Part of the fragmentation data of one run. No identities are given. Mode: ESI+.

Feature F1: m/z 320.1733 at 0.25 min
203.9012 (100), 202.9106 (61), 110.0706 (60), 198.9238 (38), 175.0040 (36), 122.9541 (34), 132.9247 (33), 201.9230 (27), 130.9587 (23), 150.9219 (23), 176.9053 (22), 144.9422 (20), 128.0335 (19), 214.1187 (19)

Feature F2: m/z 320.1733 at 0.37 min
104.9165 (100), 140.9592 (81), 122.9465 (54), 198.9097 (54), 129.0521 (50), 109.9731 (48), 110.9742 (46), 224.9826 (40), 202.9085 (34), 105.0344 (31), 131.9393 (22), 143.0311 (20), 186.9085 (19), 140.9145 (19)

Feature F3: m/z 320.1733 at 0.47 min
140.9593 (100), 116.0689 (97), 112.9620 (45), 128.9587 (45), 126.9372 (41), 191.0728 (40), 182.9217 (38), 177.9569 (33), 220.9160 (27), 108.0069 (26), 120.9497 (25), 111.9183 (14), 172.8788 (13), 202.9195 (12)

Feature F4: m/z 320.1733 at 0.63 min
146.9695 (100), 121.0622 (94), 138.9741 (58), 132.9575 (58), 203.0405 (48), 125.0580 (42), 164.8317 (42), 109.9476 (41), 176.9619 (34), 156.9668 (32), 240.8861 (31), 119.0254 (26), 100.9638 (22), 229.0558 (21)

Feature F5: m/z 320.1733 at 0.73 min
140.9563 (100), 130.9525 (84), 100.0519 (84), 144.9330 (53), 198.9264 (43), 132.9713 (37), 129.9451 (34), 182.9328 (33), 172.9306 (28), 133.0666 (25), 150.9657 (25), 177.0160 (23), 102.9408 (21), 177.9996 (21)

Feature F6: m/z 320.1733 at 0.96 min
189.0476 (100), 102.9369 (74), 128.9452 (56), 125.0608 (52), 202.9091 (52), 200.9306 (50), 171.8660 (32), 138.9556 (29), 199.0214 (27), 171.0739 (25), 143.0306 (21), 140.9558 (17), 198.8710 (16), 130.8345 (12)

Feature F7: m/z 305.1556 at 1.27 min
183.0458 (100), 143.0093 (83), 128.9988 (60), 112.1141 (46), 156.0124 (46), 143.9898 (41), 108.9548 (39), 111.9549 (35), 220.9237 (35), 155.0133 (34), 102.9787 (33), 231.1147 (32), 101.9773 (31), 179.0116 (30)

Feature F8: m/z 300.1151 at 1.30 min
120.9558 (100), 138.9659 (90), 110.9631 (88), 189.0495 (70), 188.0064 (64), 133.9934 (47), 221.0679 (45), 110.0700 (42), 181.0434 (39), 218.0667 (37), 180.9553 (36), 132.9790 (29), 101.0691 (28), 108.9654 (28)

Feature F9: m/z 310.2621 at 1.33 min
122.0621 (100), 112.1094 (71), 139.0869 (64), 129.1010 (55), 110.0729 (51), 110.0944 (47), 112.0778 (41), 204.9934 (39), 124.0779 (37), 149.0844 (36), 111.9462 (34), 111.0963 (28), 115.0591 (27), 251.1412 (24)

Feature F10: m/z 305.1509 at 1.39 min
128.9947 (100), 157.0240 (71), 145.0218 (57), 169.0277 (52), 101.9861 (51), 183.0416 (46), 131.0025 (38), 100.9717 (36), 185.0568 (32), 113.9839 (30), 114.9765 (30), 143.0100 (28), 127.9929 (28), 147.0249 (28)

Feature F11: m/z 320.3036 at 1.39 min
118.0874 (100), 115.0910 (36), 110.0688 (19), 166.9675 (19), 197.0883 (17), 125.0514 (16), 116.0647 (15), 145.9093 (13), 113.0729 (13), 231.8260 (13), 149.0003 (13), 129.1054 (12), 112.1053 (11), 198.8272 (11)

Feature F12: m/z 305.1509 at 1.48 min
128.9971 (100), 157.0287 (80), 145.0172 (69), 101.9765 (51), 100.9688 (42), 112.1148 (41), 152.0021 (40), 115.9864 (37), 144.9156 (31), 155.0112 (29), 186.0500 (28), 156.0103 (25), 143.0030 (24), 159.0219 (21)

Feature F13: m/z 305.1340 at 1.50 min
129.0919 (100), 162.8707 (75), 172.8655 (68), 129.0009 (57), 124.0921 (54), 183.0461 (54), 110.9795 (47), 202.1243 (46), 112.1102 (45), 121.0367 (45), 114.9777 (34), 140.9037 (34), 127.9989 (31), 246.8163 (29)

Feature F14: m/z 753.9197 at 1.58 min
212.8522 (100), 330.7812 (63), 405.9693 (60), 156.8863 (50), 368.7329 (50), 274.8105 (36), 288.9284 (31), 504.6669 (28), 368.8857 (24), 174.8943 (23), 228.9021 (22), 388.8361 (21), 523.9070 (20), 158.8812 (16)

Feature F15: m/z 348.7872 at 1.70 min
212.8544 (100), 214.8496 (46), 222.0649 (17), 192.1232 (9), 223.9445 (8), 322.3162 (8), 214.0094 (8), 269.8949 (7), 238.9322 (7), 277.8271 (7), 160.1320 (6), 339.9388 (6), 340.7414 (6), 324.2296 (6)

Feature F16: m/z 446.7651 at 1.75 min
212.8524 (100), 214.8521 (28), 174.8956 (20), 156.8866 (7), 213.8567 (3), 250.8040 (2), 218.8754 (2), 213.2484 (2), 234.8286 (2), 213.2045 (2), 196.8808 (2), 213.0289 (1), 213.0632 (1)

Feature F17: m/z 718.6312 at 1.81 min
212.8523 (100), 330.7736 (45), 214.8518 (25), 332.7725 (15), 174.8950 (12), 448.6989 (10), 348.7893 (6), 386.7437 (5), 368.7289 (5), 250.8054 (3), 292.8208 (3), 564.6093 (2), 450.7115 (2), 122.9188 (2)

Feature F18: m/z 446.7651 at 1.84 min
212.8533 (100), 214.8497 (16), 174.8974 (11), 176.8982 (2), 213.1468 (2), 234.8362 (1), 213.0291 (1)

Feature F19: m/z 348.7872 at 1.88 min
212.8512 (100), 214.8523 (89), 157.0919 (27), 111.0702 (14), 216.0857 (10), 204.0693 (9), 218.1146 (9), 124.8980 (8), 112.8514 (8), 307.7872 (7), 217.9212 (7), 117.9925 (6), 274.0577 (6), 168.1052 (6)

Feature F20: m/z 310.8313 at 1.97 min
212.8510 (100), 103.0548 (33), 139.0896 (24), 115.9740 (20), 142.1194 (14), 129.1436 (11), 295.7304 (9), 172.8211 (9), 289.1865 (9), 308.9828 (8), 266.2021 (8), 284.9690 (8)

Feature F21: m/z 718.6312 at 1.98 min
212.8528 (100), 330.7749 (36), 214.8508 (18), 332.7709 (12), 348.7840 (12), 174.8962 (11), 448.6934 (10), 368.7332 (9), 370.7285 (5), 250.8128 (4), 310.8332 (4), 450.7047 (3), 486.6585 (3), 176.8943 (3)

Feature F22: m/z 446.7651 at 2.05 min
212.8526 (100), 214.8507 (29), 174.8935 (14), 176.8934 (3), 352.7551 (2), 213.0289 (2)

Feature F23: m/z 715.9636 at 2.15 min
368.8982 (100), 212.8462 (90), 156.8826 (66), 236.8550 (62), 288.9323 (58), 350.8856 (53), 252.9080 (52), 405.9812 (51), 174.8956 (41), 254.8651 (34), 250.0937 (28), 386.9113 (27), 485.9397 (26), 503.9515 (20)

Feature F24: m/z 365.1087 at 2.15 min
137.0630 (100), 136.0706 (62), 202.9065 (61), 135.0551 (60), 203.0526 (49), 152.9038 (47), 220.9199 (45), 120.9536 (39), 130.0849 (37), 162.0555 (35), 136.9249 (20), 231.8754 (14), 330.1626 (12), 337.7429 (11)

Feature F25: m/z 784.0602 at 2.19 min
339.9993 (100), 350.0046 (88), 330.9356 (82), 330.0650 (56), 312.0544 (47), 437.9761 (46), 178.0871 (38), 222.0808 (38), 465.9920 (32), 447.9769 (28), 160.0742 (27), 204.0713 (27), 358.0119 (23), 216.9102 (21)

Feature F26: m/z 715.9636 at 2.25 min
156.8844 (100), 368.9015 (73), 288.9278 (52), 350.8859 (46), 174.8935 (33), 252.9142 (29), 250.0983 (27), 387.9653 (22), 405.9743 (22), 254.8664 (19), 368.0169 (18), 370.8972 (16), 270.9236 (14), 485.9515 (13)

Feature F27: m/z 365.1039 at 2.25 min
202.9219 (100), 134.8916 (61), 136.0597 (59), 110.0686 (56), 186.9114 (50), 250.8754 (49), 200.9229 (48), 220.9229 (45), 108.0474 (27), 154.9064 (18), 136.9206 (12), 233.1177 (10), 151.9118 (10), 186.0772 (10)

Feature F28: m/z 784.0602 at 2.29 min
330.9435 (100), 339.9994 (99), 350.0049 (75), 437.9753 (42), 178.0898 (31), 449.7233 (29), 320.0529 (29), 447.9883 (25), 204.0675 (24), 330.0572 (23), 160.0758 (22), 150.0544 (22), 222.0799 (22), 312.0531 (20)

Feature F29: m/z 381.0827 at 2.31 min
220.9240 (100), 136.0666 (62), 200.9149 (39), 189.0177 (36), 121.0418 (32), 198.8909 (31), 108.0476 (28), 284.8732 (27), 129.1407 (26), 112.1125 (26), 160.0993 (22), 110.0762 (19), 198.9588 (19), 140.9493 (19)

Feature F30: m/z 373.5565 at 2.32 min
136.0628 (100), 108.0439 (38), 200.9227 (16), 136.9315 (12), 109.0472 (11), 119.0371 (7), 182.9156 (7), 120.9549 (7), 148.0398 (7), 198.9606 (6), 204.0710 (4), 184.0180 (3), 120.0455 (3), 125.0667 (3)

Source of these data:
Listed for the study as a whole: Human, Rat, Mouse, Monkey
MS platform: 6530 QTOF/MS
Material: liver microsomes
Time: 4 h
Dataset: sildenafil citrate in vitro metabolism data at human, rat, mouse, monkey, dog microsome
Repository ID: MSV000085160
